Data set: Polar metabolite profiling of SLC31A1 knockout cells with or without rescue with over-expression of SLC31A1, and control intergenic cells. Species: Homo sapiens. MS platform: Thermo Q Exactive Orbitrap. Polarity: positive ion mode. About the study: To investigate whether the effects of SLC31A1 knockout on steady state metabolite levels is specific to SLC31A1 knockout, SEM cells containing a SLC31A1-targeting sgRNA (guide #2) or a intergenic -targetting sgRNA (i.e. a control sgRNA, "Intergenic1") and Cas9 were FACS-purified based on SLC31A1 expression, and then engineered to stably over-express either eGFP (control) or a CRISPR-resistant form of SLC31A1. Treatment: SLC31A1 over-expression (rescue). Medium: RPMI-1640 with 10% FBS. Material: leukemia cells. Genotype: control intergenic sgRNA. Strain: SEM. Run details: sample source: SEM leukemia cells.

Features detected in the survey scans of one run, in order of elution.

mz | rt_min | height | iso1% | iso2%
87.062 | 1.68 | 4.7e5 | - | -
82.727 | 1.68 | 4.7e5 | - | -
81.730 | 1.68 | 4.6e5 | - | -
361.222 | 1.71 | 3.4e6 | - | -
700.572 | 1.71 | 2.5e6 | - | -
690.541 | 1.71 | 2.3e6 | - | -
678.507 | 1.71 | 2.2e6 | 37 | -
84.283 | 1.71 | 1.8e6 | - | -
726.541 | 1.71 | 1.4e6 | - | -
378.249 | 1.71 | 1.3e6 | - | -
399.250 | 1.71 | 1.3e6 | - | -
664.459 | 1.71 | 1.2e6 | - | -
300.199 | 1.71 | 1.2e6 | - | -
729.591 | 1.71 | 1.2e6 | - | -
458.348 | 1.71 | 1.1e6 | - | -
728.522 | 1.71 | 1.0e6 | - | -
78.286 | 1.71 | 9.1e5 | - | -
438.379 | 1.71 | 8.7e5 | - | -
620.437 | 1.71 | 8.5e5 | - | -
712.527 | 1.71 | 8.5e5 | - | -
738.542 | 1.71 | 8.3e5 | - | -
729.525 | 1.71 | 8.2e5 | - | -
604.539 | 1.71 | 7.7e5 | - | -
870.693 | 1.71 | 7.7e5 | - | -
87.174 | 1.71 | 7.6e5 | - | -
86.950 | 1.71 | 7.2e5 | - | -
868.676 | 1.71 | 7.1e5 | - | -
482.405 | 1.71 | 6.6e5 | - | -
78.284 | 1.71 | 6.5e5 | - | -
327.195 | 1.71 | 6.3e5 | - | -
166.026 | 1.71 | 6.1e5 | - | -
458.321 | 1.71 | 6.0e5 | - | -
410.254 | 1.71 | 6.0e5 | - | -
800.652 | 1.71 | 5.2e5 | - | -
622.407 | 1.71 | 4.9e5 | - | -
82.950 | 1.71 | 4.8e5 | - | -
81.616 | 1.71 | 4.0e5 | - | -
773.625 | 1.74 | 2.4e6 | - | -
795.572 | 1.74 | 2.0e6 | - | -
406.243 | 1.74 | 1.6e6 | - | -
676.455 | 1.74 | 1.2e6 | - | -
418.243 | 1.74 | 9.1e5 | - | -
576.411 | 1.74 | 8.1e5 | - | -
279.159 | 1.74 | 8.1e5 | - | -
262.144 | 1.74 | 7.4e5 | - | -
825.618 | 1.74 | 7.1e5 | - | -
884.613 | 1.74 | 6.9e5 | - | -
383.258 | 1.74 | 6.4e5 | - | -
890.663 | 1.74 | 5.9e5 | - | -
802.666 | 1.74 | 5.9e5 | - | -
505.411 | 1.74 | 5.6e5 | - | -
90.176 | 1.74 | 5.1e5 | - | -
87.845 | 1.74 | 4.5e5 | - | -
840.646 | 1.76 | 2.3e6 | 45 | -
415.212 | 1.76 | 1.5e6 | - | -
650.439 | 1.76 | 1.5e6 | - | -
776.582 | 1.76 | 1.4e6 | 62 | -
716.523 | 1.76 | 1.4e6 | 53 | -
780.589 | 1.76 | 1.3e6 | - | -
87.733 | 1.76 | 1.1e6 | - | -
393.259 | 1.76 | 1.0e6 | - | -
321.242 | 1.76 | 9.6e5 | - | -
82.952 | 1.76 | 8.2e5 | - | -
554.288 | 1.76 | 7.5e5 | - | -
907.608 | 1.76 | 7.2e5 | - | -
277.180 | 1.76 | 7.2e5 | - | -
434.275 | 1.76 | 6.8e5 | - | -
84.730 | 1.76 | 6.7e5 | - | -
690.509 | 1.76 | 6.0e5 | - | -
82.955 | 1.76 | 5.6e5 | - | -
78.502 | 1.76 | 5.5e5 | - | -
556.304 | 1.76 | 5.4e5 | - | -
81.617 | 1.76 | 4.9e5 | - | -
682.563 | 1.76 | 4.7e5 | - | -
82.954 | 1.76 | 4.6e5 | - | -
84.619 | 1.79 | 2.7e6 | - | -
798.635 | 1.79 | 2.5e6 | 46 | -
692.558 | 1.79 | 2.4e6 | 45 | -
125.000 | 1.79 | 2.3e6 | - | -
731.606 | 1.79 | 2.2e6 | - | -
78.174 | 1.79 | 2.2e6 | - | -
442.037 | 1.79 | 2.0e6 | - | -
771.608 | 1.79 | 1.9e6 | - | -
664.528 | 1.79 | 1.8e6 | - | -
87.622 | 1.79 | 1.8e6 | - | -
689.559 | 1.79 | 1.8e6 | - | -
605.550 | 1.79 | 1.6e6 | - | -
78.173 | 1.79 | 1.5e6 | - | -
538.520 | 1.79 | 1.4e6 | 43 | -
301.164 | 1.79 | 1.4e6 | - | -
392.254 | 1.79 | 1.3e6 | - | -
779.577 | 1.79 | 1.3e6 | - | -
692.523 | 1.79 | 1.1e6 | - | -
432.238 | 1.79 | 9.6e5 | - | -
241.143 | 1.79 | 9.1e5 | - | -
376.175 | 1.79 | 9.0e5 | - | -
446.992 | 1.79 | 8.8e5 | - | -
843.665 | 1.79 | 8.2e5 | - | -
761.660 | 1.79 | 6.6e5 | - | -
267.172 | 1.79 | 5.8e5 | - | -
449.348 | 1.82 | 3.3e6 | - | -
322.201 | 1.82 | 3.1e6 | 22 | -
719.542 | 1.82 | 2.9e6 | - | -
725.531 | 1.82 | 2.3e6 | - | -
730.574 | 1.82 | 1.8e6 | 38 | -
502.041 | 1.82 | 1.7e6 | 105 | -
797.588 | 1.82 | 1.7e6 | - | -
243.183 | 1.82 | 1.6e6 | - | -
676.548 | 1.82 | 1.6e6 | - | -
302.171 | 1.82 | 1.5e6 | - | -
318.191 | 1.82 | 1.5e6 | - | -
275.112 | 1.82 | 1.5e6 | - | -
811.668 | 1.82 | 1.3e6 | - | -
717.590 | 1.82 | 1.2e6 | - | -
787.666 | 1.82 | 1.1e6 | - | -
755.577 | 1.82 | 9.8e5 | - | -
362.225 | 1.82 | 8.8e5 | - | -
785.652 | 1.82 | 8.7e5 | - | -
98.984 | 1.82 | 8.2e5 | - | -
803.634 | 1.82 | 8.1e5 | - | -
434.312 | 1.82 | 8.0e5 | - | -
255.123 | 1.82 | 7.8e5 | - | -
550.351 | 1.82 | 7.6e5 | - | -
327.008 | 1.82 | 7.3e5 | - | -
468.975 | 1.82 | 7.1e5 | - | -
824.651 | 1.82 | 6.5e5 | - | -
165.113 | 1.82 | 6.2e5 | - | -
140.011 | 1.82 | 5.0e5 | - | -
470.069 | 1.84 | 2.4e6 | - | -
275.128 | 1.84 | 1.6e6 | - | -
530.288 | 1.84 | 1.6e6 | - | -
305.138 | 1.84 | 1.5e6 | - | -
764.602 | 1.84 | 1.3e6 | - | -
510.392 | 1.84 | 1.1e6 | - | -
749.622 | 1.84 | 8.9e5 | - | -
305.175 | 1.84 | 8.9e5 | - | -
508.376 | 1.84 | 8.3e5 | - | -
320.170 | 1.84 | 8.2e5 | - | -
466.329 | 1.84 | 7.8e5 | - | -
502.293 | 1.84 | 7.6e5 | - | -
319.227 | 1.84 | 7.5e5 | - | -
303.232 | 1.84 | 7.3e5 | - | -
369.351 | 1.84 | 6.7e5 | - | -
277.201 | 1.84 | 6.2e5 | - | -
164.079 | 1.87 | 2.7e6 | - | -
291.123 | 1.87 | 1.6e6 | - | -
307.154 | 1.87 | 1.1e6 | - | -
293.196 | 1.87 | 1.1e6 | - | -
702.541 | 1.87 | 1.0e6 | - | -
306.126 | 1.87 | 9.4e5 | - | -
228.150 | 1.87 | 9.3e5 | - | -
360.224 | 1.87 | 8.2e5 | - | -
308.149 | 1.87 | 7.0e5 | - | -
106.013 | 1.89 | 2.4e6 | - | -
290.171 | 1.89 | 2.1e6 | - | -
162.076 | 1.89 | 2.0e6 | - | -
269.138 | 1.89 | 1.8e6 | - | -
388.212 | 1.89 | 1.7e6 | 41 | -
315.177 | 1.89 | 1.5e6 | - | -
374.203 | 1.89 | 1.3e6 | - | -
149.065 | 1.89 | 9.4e5 | - | -
329.005 | 1.89 | 9.3e5 | - | -
362.204 | 1.89 | 8.9e5 | - | -
330.177 | 1.89 | 8.0e5 | - | -
334.259 | 1.89 | 7.0e5 | - | -
239.128 | 1.92 | 1.9e6 | - | -
501.115 | 1.92 | 1.6e6 | - | -
144.102 | 1.92 | 1.5e6 | - | -
298.151 | 1.92 | 1.5e6 | - | -
257.124 | 1.92 | 1.4e6 | - | -
482.325 | 1.92 | 1.4e6 | - | -
246.145 | 1.92 | 1.4e6 | - | -
373.183 | 1.92 | 1.2e6 | - | -
101.060 | 1.92 | 1.0e6 | - | -
209.154 | 1.92 | 9.9e5 | - | -
214.119 | 1.92 | 9.2e5 | - | -
284.222 | 1.92 | 9.1e5 | - | -
244.129 | 1.92 | 7.4e5 | - | -
289.151 | 1.92 | 6.1e5 | - | -
446.236 | 1.92 | 5.7e5 | - | -
342.177 | 1.92 | 5.7e5 | - | -
113.060 | 1.95 | 2.1e6 | - | -
192.138 | 1.95 | 1.8e6 | - | -
370.183 | 1.95 | 1.8e6 | - | -
309.227 | 1.95 | 1.6e6 | - | -
411.174 | 1.95 | 1.3e6 | - | -
318.177 | 1.95 | 1.1e6 | - | -
214.180 | 1.95 | 1.1e6 | - | -
316.162 | 1.95 | 9.3e5 | - | -
278.094 | 1.95 | 9.1e5 | - | -
295.211 | 1.95 | 8.8e5 | - | -
554.326 | 1.95 | 8.7e5 | - | -
402.209 | 1.95 | 8.1e5 | - | -
302.233 | 1.95 | 6.1e5 | - | -
224.164 | 1.97 | 3.0e6 | - | -
256.191 | 1.97 | 2.3e6 | - | -
445.215 | 1.97 | 2.1e6 | - | -
271.151 | 1.97 | 1.3e6 | - | -
529.249 | 1.97 | 1.2e6 | - | -
391.194 | 1.97 | 1.2e6 | - | -
